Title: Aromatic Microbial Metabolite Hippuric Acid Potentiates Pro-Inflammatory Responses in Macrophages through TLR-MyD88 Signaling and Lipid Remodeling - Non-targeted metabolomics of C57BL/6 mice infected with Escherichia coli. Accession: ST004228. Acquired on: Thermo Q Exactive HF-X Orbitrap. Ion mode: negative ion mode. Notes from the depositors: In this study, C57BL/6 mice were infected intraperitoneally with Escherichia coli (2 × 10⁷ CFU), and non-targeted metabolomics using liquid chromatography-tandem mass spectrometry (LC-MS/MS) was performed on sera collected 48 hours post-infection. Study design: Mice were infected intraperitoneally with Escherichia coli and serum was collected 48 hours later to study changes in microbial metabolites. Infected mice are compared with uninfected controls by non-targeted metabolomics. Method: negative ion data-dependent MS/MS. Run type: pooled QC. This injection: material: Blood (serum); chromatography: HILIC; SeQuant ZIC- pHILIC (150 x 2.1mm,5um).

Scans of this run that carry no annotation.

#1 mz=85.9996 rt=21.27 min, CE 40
strong (>30%): 86.000
medium (5-30%): 59.788 66.207 76.551 76.627

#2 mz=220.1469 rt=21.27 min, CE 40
strong (>30%): 220.148
medium (5-30%): 148.053 205.123
weak (<5%): 55.044 116.928

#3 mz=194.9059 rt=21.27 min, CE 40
strong (>30%): 177.895 181.002
medium (5-30%): 107.014 117.928 135.009 153.019 160.892 178.903
weak (<5%): 116.928 125.024

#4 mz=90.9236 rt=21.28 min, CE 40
strong (>30%): 74.991
medium (5-30%): 59.967 90.924

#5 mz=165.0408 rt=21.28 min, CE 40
strong (>30%): 121.029 149.010
medium (5-30%): 74.991 136.053 147.893 165.041
weak (<5%): 127.961 150.033

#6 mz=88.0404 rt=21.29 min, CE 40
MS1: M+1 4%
strong (>30%): 51.225 53.459 65.324 70.593 71.532 79.914 88.040

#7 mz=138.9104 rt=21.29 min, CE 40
strong (>30%): 115.921 138.911
medium (5-30%): 109.025

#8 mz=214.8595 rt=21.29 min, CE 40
strong (>30%): 116.929 197.857 214.860
medium (5-30%): 90.923 114.934

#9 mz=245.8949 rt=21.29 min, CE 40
strong (>30%): 61.988
medium (5-30%): 82.950 199.903 245.896

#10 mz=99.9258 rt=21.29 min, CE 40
strong (>30%): 99.926
weak (<5%): 82.844

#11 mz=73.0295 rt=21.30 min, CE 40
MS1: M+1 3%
strong (>30%): 73.029
weak (<5%): 64.044

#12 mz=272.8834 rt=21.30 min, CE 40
strong (>30%): 116.929
medium (5-30%): 61.988 272.883
weak (<5%): 236.862 254.873
